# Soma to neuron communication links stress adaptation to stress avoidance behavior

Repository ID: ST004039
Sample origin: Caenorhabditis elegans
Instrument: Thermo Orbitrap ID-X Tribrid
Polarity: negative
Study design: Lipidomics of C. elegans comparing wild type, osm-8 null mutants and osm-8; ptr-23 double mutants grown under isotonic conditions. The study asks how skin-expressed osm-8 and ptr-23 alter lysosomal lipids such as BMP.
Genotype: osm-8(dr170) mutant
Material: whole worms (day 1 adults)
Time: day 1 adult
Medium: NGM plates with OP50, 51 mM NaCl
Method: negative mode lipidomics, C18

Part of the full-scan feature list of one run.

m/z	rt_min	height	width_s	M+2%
435.2233	4.86	1.8e5	79	-
387.1657	4.86	1.8e5	23	-
533.2965	4.86	1.6e5	9	-
343.2123	4.86	1.4e5	20	-
315.1086	4.86	1.3e5	18	-
461.2027	4.86	1.2e5	32	-
517.3014	4.86	1.2e5	11	-
374.1899	4.86	1.2e5	15	-
418.2163	4.86	1.1e5	9	-
357.1187	4.86	1.1e5	12	-
808.4765	4.86	1.1e5	12	-
457.2081	4.86	1.1e5	12	-
310.2022	4.86	1.1e5	11	-
413.2905	4.86	1.1e5	9	-
501.3069	4.86	1.0e5	15	-
397.2590	4.86	1.0e5	14	-
385.1501	4.86	9.6e4	11	-
453.2340	4.86	9.2e4	11	-
301.0929	4.86	8.7e4	18	-
415.2699	4.86	8.5e4	14	-
285.9996	4.86	8.4e4	26	-
521.2603	4.86	8.1e4	44	-
575.3073	4.86	7.7e4	14	-
447.1870	4.86	7.6e4	26	-
527.3586	4.86	7.4e4	12	-
383.2072	4.86	7.0e4	18	-
549.2549	4.86	6.7e4	23	-
523.2757	4.86	6.6e4	17	-
559.2757	4.86	6.2e4	88	-
491.2131	4.86	6.2e4	44	-
345.1188	4.86	6.0e4	14	-
533.4549	4.89	2.6e5	5	-
431.1930	4.89	2.6e5	11	-
473.2827	4.89	2.1e5	9	-
287.1500	4.89	2.1e5	8	-
407.1919	4.89	2.0e5	11	-
319.1762	4.89	1.9e5	15	-
449.2390	4.89	1.7e5	11	-
319.1398	4.89	1.7e5	12	-
430.1132	4.89	1.7e5	6	-
385.1865	4.89	1.7e5	30	-
399.2023	4.89	1.6e5	20	-
383.2801	4.89	1.4e5	9	-
347.1346	4.89	1.4e5	27	-
429.1767	4.89	1.3e5	8	-
890.5753	4.89	1.3e5	15	-
277.1293	4.89	1.2e5	52	-
335.1710	4.89	1.2e5	12	-
273.1708	4.89	1.2e5	12	-
435.3146	4.89	1.1e5	12	-
615.4582	4.89	1.1e5	6	-
814.5232	4.89	1.1e5	9	-
297.1708	4.89	1.1e5	9	-
267.1239	4.89	1.1e5	33	-
373.1502	4.89	1.1e5	72	-
390.1849	4.89	1.1e5	18	-
545.2967	4.89	1.0e5	12	-
493.4260	4.89	9.8e4	29	-
353.2096	4.89	9.8e4	6	-
471.2597	4.89	9.2e4	14	-
383.2434	4.89	9.1e4	17	-
415.1605	4.89	9.0e4	11	-
513.3430	4.89	8.9e4	12	-
343.2489	4.89	8.9e4	11	-
375.2386	4.89	8.5e4	18	-
403.1607	4.89	8.4e4	21	-
565.2862	4.89	8.4e4	12	-
551.2712	4.89	8.3e4	20	-
519.3172	4.89	7.8e4	14	-
445.2805	4.89	7.7e4	23	-
577.3226	4.89	7.4e4	18	-
812.5074	4.89	6.9e4	26	-
543.2807	4.89	6.7e4	17	-
577.2328	4.91	1.8e5	12	-
303.1449	4.91	1.6e5	62	-
571.3851	4.91	1.4e5	8	-
581.1913	4.91	1.2e5	14	-
436.1820	4.91	1.2e5	12	-
810.4916	4.91	1.1e5	20	-
325.1292	4.91	1.0e5	11	-
369.1916	4.91	9.4e4	15	-
859.5526	4.91	7.5e4	26	-
531.2444	4.91	6.9e4	30	-
485.2755	4.91	5.7e4	50	-
537.4888	4.94	1.4e5	6	-
274.1013	4.94	6.4e4	11	-
455.2649	4.94	6.1e4	17	-
474.2863	4.96	5.8e4	12	-
301.2172	4.96	5.2e4	75	-
469.3533	4.96	5.2e4	32	-
920.5653	4.96	5.1e4	15	-
448.2270	4.96	5.0e4	41	-
517.2288	4.96	5.0e4	29	-
288.1169	4.96	4.8e4	8	-
388.2056	4.96	4.5e4	24	-
445.2545	4.99	2.1e5	8	-
288.2925	4.99	1.9e5	8	-
399.3114	4.99	9.8e4	6	-
461.3301	4.99	8.1e4	6	-
541.3744	4.99	7.1e4	9	-
387.2749	4.99	5.5e4	40	-
401.2905	4.99	4.8e4	23	-
314.0099	4.99	4.4e4	50	-
454.3981	4.99	4.3e4	15	-
305.2485	4.99	4.2e4	35	-
412.3065	4.99	4.1e4	8	-
443.3012	4.99	4.1e4	18	-
357.2644	4.99	4.0e4	40	-
478.3300	5.01	1.4e5	6	-
874.5799	5.01	1.0e5	21	-
284.1220	5.04	4.2e4	29	-
359.2436	5.04	3.7e4	23	-
788.5073	5.06	7.1e4	30	-
381.2068	5.09	5.0e4	14	-
341.3059	5.09	4.9e4	12	-
480.3457	5.12	1.5e5	6	-
437.3998	5.12	7.2e4	32	-
796.4763	5.12	3.8e4	6	-
872.5648	5.14	1.8e5	21	-
411.3113	5.14	4.4e4	59	-
882.5490	5.17	1.0e5	9	-
834.5495	5.17	5.5e4	15	-
697.3595	5.19	1.2e5	9	-
787.4547	5.19	8.2e4	6	-
300.1532	5.19	4.6e4	18	-
591.3384	5.19	3.7e4	35	-
383.3527	5.22	2.0e5	11	-
519.2448	5.22	8.7e4	29	-
510.3795	5.24	9.3e4	6	-
942.5699	5.24	4.5e4	17	-
926.5753	5.24	4.2e4	14	-
459.1869	5.24	3.9e4	12	-
280.2362	5.27	4.7e4	46	-
591.3020	5.27	4.7e4	62	-
393.1763	5.29	4.3e4	33	-
351.2514	5.32	1.6e5	8	-
299.2227	5.32	6.1e4	76	-
551.4679	5.32	5.0e4	55	-
924.5595	5.32	4.9e4	8	-
299.2590	5.32	4.8e4	78	-
343.2851	5.32	4.3e4	23	-
255.2417	5.32	3.7e4	17	-
770.4968	5.34	1.3e5	8	-
361.2958	5.34	5.4e4	35	-
387.0258	5.34	4.9e4	52	-
446.2474	5.34	3.8e4	18	-
297.2798	5.37	1.8e5	73	-
393.2775	5.37	1.2e5	8	-
403.3061	5.37	8.0e4	9	-
479.3375	5.37	6.6e4	8	-
515.3586	5.39	4.2e4	21	-
884.5645	5.42	5.1e4	35	-
317.9767	5.42	5.1e4	76	-
744.4816	5.44	8.7e4	17	-
897.5121	5.44	6.9e4	6	-
261.1706	5.44	4.4e4	47	-
253.1809	5.44	4.2e4	37	-
896.5647	5.50	2.3e5	9	-
878.5537	5.50	8.2e4	15	-
473.2745	5.50	6.7e4	78	-
880.5699	5.50	6.1e4	38	-
888.5955	5.50	5.1e4	9	-
541.3742	5.50	4.5e4	21	-
904.5911	5.50	4.3e4	20	-
458.1877	5.50	3.8e4	15	-
351.2514	5.52	1.1e5	8	-
856.5122	5.52	9.9e4	6	-
425.3058	5.52	7.3e4	9	-
771.5010	5.52	6.3e4	24	-
605.3177	5.52	4.0e4	38	-
413.3270	5.55	1.8e5	11	-
305.1241	5.55	6.6e4	76	-
390.3125	5.55	5.7e4	70	-
299.0061	5.55	5.2e4	73	-
603.3018	5.55	4.2e4	32	-
575.3436	5.55	3.9e4	56	-
377.2684	5.57	9.0e4	6	-
397.3321	5.57	5.3e4	75	-
297.0469	5.57	4.3e4	8	-
499.2546	5.57	4.3e4	40	-
313.0784	5.60	1.3e5	11	-
844.5698	5.60	6.0e4	11	-
854.5541	5.62	4.7e4	30	-
369.3008	5.65	1.3e5	72	-
443.3011	5.65	4.1e4	37	-
577.2328	5.67	1.4e5	9	-
510.1713	5.67	4.4e4	14	-
367.2487	5.67	4.2e4	70	-
381.0088	5.67	4.0e4	15	-
768.4811	5.67	4.0e4	8	-
561.3279	5.67	3.8e4	43	-
355.3214	5.70	1.5e5	11	-
856.5339	5.70	7.5e4	8	-
816.5384	5.70	4.2e4	38	-
257.2121	5.70	3.8e4	53	-
416.0215	5.70	3.7e4	24	-
283.2538	5.72	9.3e4	23	-
842.5541	5.72	7.3e4	9	-
832.5121	5.75	1.2e5	12	-
794.4972	5.75	9.3e4	18	-
395.3527	5.75	5.4e4	30	-
577.3226	5.75	3.8e4	32	-
776.4866	5.77	6.3e4	8	-
300.1533	5.77	5.0e4	23	-
411.2021	5.77	4.2e4	40	-
302.1326	5.77	4.0e4	27	-
497.3481	5.77	3.8e4	18	-
898.5799	5.80	6.1e4	20	-
254.2205	5.80	4.5e4	75	-
332.1796	5.80	4.1e4	12	-
415.2700	5.80	3.7e4	18	-
359.2437	5.80	3.7e4	30	-
459.2703	5.83	8.4e4	6	-
569.1913	5.83	6.9e4	26	-
579.5358	5.83	5.8e4	6	-
385.2957	5.83	4.8e4	30	-
450.1977	5.83	4.2e4	50	-
451.4154	5.83	4.0e4	27	-
427.2698	5.83	3.9e4	65	-
758.4972	5.85	1.2e5	9	-
862.5809	5.85	8.0e4	15	-
539.4678	5.85	6.4e4	35	-
866.5547	5.85	4.1e4	8	-
392.1559	5.85	4.0e4	23	-
499.2909	5.85	3.8e4	33	-
509.1702	5.88	1.3e5	20	-
427.1971	5.88	6.7e4	76	-
810.4917	5.88	6.1e4	8	-
455.2649	5.88	3.8e4	20	-
466.1926	5.88	3.7e4	27	-
309.1343	5.88	3.7e4	11	-
415.1605	5.90	4.8e4	24	-
372.1742	5.93	3.7e4	11	-
517.2290	5.95	4.1e4	27	-
297.0967	5.95	3.9e4	12	-
870.5278	5.98	1.3e5	9	-
302.1690	5.98	4.0e4	17	-
416.2369	5.98	4.0e4	33	-
261.1706	6.00	3.9e4	18	-
858.5845	6.03	7.1e4	8	-
547.2390	6.03	4.4e4	18	-
589.2862	6.03	4.2e4	70	-
427.2146	6.05	1.8e5	9	-
887.5011	6.05	1.7e5	8	-
565.2851	6.05	1.1e5	11	-
886.5801	6.05	9.8e4	11	-
842.5545	6.05	6.6e4	15	-
589.3051	6.05	5.8e4	6	-
346.2596	6.05	4.7e4	75	-
323.1499	6.05	4.1e4	65	-
529.2645	6.05	4.0e4	15	-
433.1713	6.05	3.8e4	11	-
389.1451	6.05	3.8e4	14	-
465.4311	6.08	1.8e5	47	-
359.1521	6.08	1.8e5	8	-
727.5184	6.08	1.7e5	11	-
557.2401	6.08	7.5e4	9	-
561.2915	6.08	6.5e4	32	-
551.3073	6.08	4.9e4	8	-
503.2684	6.08	4.9e4	6	-
393.1764	6.08	4.2e4	26	-
383.3163	6.08	4.0e4	49	-
499.2546	6.08	3.9e4	20	-
815.4858	6.10	2.6e5	8	-
940.5305	6.10	1.1e5	9	-
774.5284	6.10	5.0e4	15	-
782.4967	6.10	4.6e4	6	-
790.5232	6.13	4.7e4	14	-
856.5700	6.16	1.1e5	8	-
882.5494	6.16	6.0e4	8	-
523.2757	6.16	5.1e4	43	-
401.1449	6.16	3.8e4	17	-
503.2134	6.18	8.5e4	20	-
746.4972	6.18	7.6e4	8	-
808.5125	6.21	1.4e5	11	-
290.1323	6.21	7.2e4	17	-
454.3536	6.21	7.0e4	6	-
469.2289	6.21	5.7e4	30	-
379.2520	6.23	1.4e5	9	-
353.1967	6.23	1.1e5	17	-
427.3424	6.23	9.2e4	11	-
877.5992	6.23	6.3e4	14	-
305.2484	6.23	5.8e4	26	-
346.1586	6.23	5.8e4	46	-
289.9926	6.23	5.6e4	53	-
425.2906	6.23	5.1e4	95	-
371.1344	6.23	4.7e4	186	-
515.3222	6.23	4.6e4	12	-
275.1136	6.26	1.8e5	101	-
283.2446	6.26	1.5e5	8	-
441.2527	6.26	1.3e5	8	-
460.2236	6.26	1.3e5	11	-
461.1440	6.26	1.2e5	8	-
458.1450	6.26	1.1e5	6	-
392.1558	6.26	9.0e4	12	-
452.1774	6.26	8.9e4	11	-
283.2348	6.26	8.6e4	6	-
438.1979	6.26	8.3e4	11	-
408.1955	6.26	8.1e4	14	-
796.5125	6.26	8.0e4	26	-
408.1508	6.26	7.7e4	12	-
349.1865	6.26	7.5e4	26	-
470.1875	6.26	7.0e4	47	-
514.2139	6.26	6.9e4	12	-
466.4345	6.26	6.7e4	40	-
523.2561	6.26	6.5e4	11	-
563.3071	6.26	6.4e4	26	-
450.2433	6.26	6.3e4	11	-
370.3042	6.26	6.3e4	50	-
258.0231	6.26	6.0e4	23	-
436.1821	6.26	6.0e4	17	-
793.5011	6.26	6.0e4	26	-
321.1918	6.26	6.0e4	81	-
397.2958	6.26	5.3e4	27	-
411.2021	6.26	5.1e4	56	-
497.3481	6.26	5.0e4	15	-
357.2643	6.26	4.5e4	37	-
559.3488	6.26	4.3e4	69	-
671.5207	6.28	2.4e5	8	-
772.5125	6.28	2.2e5	9	-
580.3389	6.28	2.1e5	8	-
512.2444	6.28	2.0e5	9	-
361.1500	6.28	1.7e5	33	-
455.1450	6.28	1.3e5	5	-
381.2409	6.28	1.2e5	8	-
435.2597	6.28	8.9e4	14	-
447.2600	6.28	8.9e4	14	-
450.1977	6.28	8.6e4	12	-
458.1876	6.28	8.2e4	8	-
547.3123	6.28	8.1e4	12	-
538.2503	6.28	7.7e4	12	-
289.0928	6.28	7.6e4	9	-
388.2056	6.28	7.5e4	14	-
494.2238	6.28	6.8e4	40	-
339.2537	6.28	6.8e4	11	-
454.1928	6.28	6.6e4	21	-
555.3904	6.28	6.5e4	14	-
529.2739	6.28	6.1e4	11	-
442.1927	6.28	6.1e4	12	-
376.1692	6.28	5.9e4	17	-
483.3688	6.28	5.8e4	40	-
485.2750	6.28	5.7e4	15	-
537.2553	6.28	5.3e4	65	-
257.0665	6.28	5.2e4	23	-
543.3901	6.28	4.6e4	24	-
401.3270	6.31	2.6e5	8	-
463.3458	6.31	2.1e5	14	-
459.2239	6.31	1.6e5	23	-
397.1864	6.31	1.0e5	17	-
368.2417	6.31	1.0e5	9	-
559.2758	6.31	7.7e4	21	-
495.4415	6.31	7.2e4	29	-
507.2806	6.31	6.5e4	47	-
784.5128	6.31	6.3e4	35	-
469.3531	6.31	5.6e4	23	-
510.2189	6.31	5.6e4	65	-
528.2295	6.31	4.7e4	30	-
496.2395	6.31	4.3e4	18	-
579.3021	6.31	4.1e4	61	-
561.2553	6.31	3.9e4	20	-
876.5956	6.33	1.0e5	17	-
910.5801	6.33	9.8e4	9	-
765.4704	6.36	1.9e5	9	-
411.3478	6.36	1.2e5	8	-
846.5284	6.36	9.5e4	8	-
875.5837	6.36	7.8e4	8	-
411.3590	6.41	1.1e5	6	-
369.3371	6.41	5.5e4	11	-
860.6013	6.41	4.4e4	11	-
756.4604	6.46	8.5e4	8	-
299.0061	6.46	4.6e4	12	-
317.9766	6.46	4.3e4	12	-
916.5309	6.46	4.1e4	8	-
900.5958	6.46	3.7e4	8	-
387.0259	6.46	3.7e4	8	-
754.5019	6.49	7.6e4	8	-
775.5319	6.49	4.2e4	31	-
797.5162	6.49	4.2e4	12	-
433.1714	6.51	4.6e4	53	-
411.3841	6.56	1.3e5	8	-
887.5186	6.56	1.1e5	12	-
1048.5500	6.56	8.8e4	14	-
429.2855	6.56	5.2e4	114	-
323.1499	6.56	5.1e4	148	-
443.3012	6.56	4.6e4	108	-
969.5213	6.56	4.3e4	8	-
513.3433	6.56	3.9e4	12	-
475.2184	6.59	1.1e5	24	-
870.5275	6.59	9.3e4	9	-
896.5650	6.59	9.2e4	9	-
573.2916	6.59	6.6e4	23	-
545.2603	6.59	6.1e4	23	-
746.4969	6.59	6.1e4	14	-
515.3225	6.59	6.1e4	14	-
872.5425	6.59	5.5e4	8	-
281.1758	6.59	4.6e4	76	-
385.2956	6.59	4.5e4	49	-
587.3072	6.59	4.4e4	21	-
577.3230	6.59	4.2e4	61	-
296.2676	6.59	4.0e4	69	-
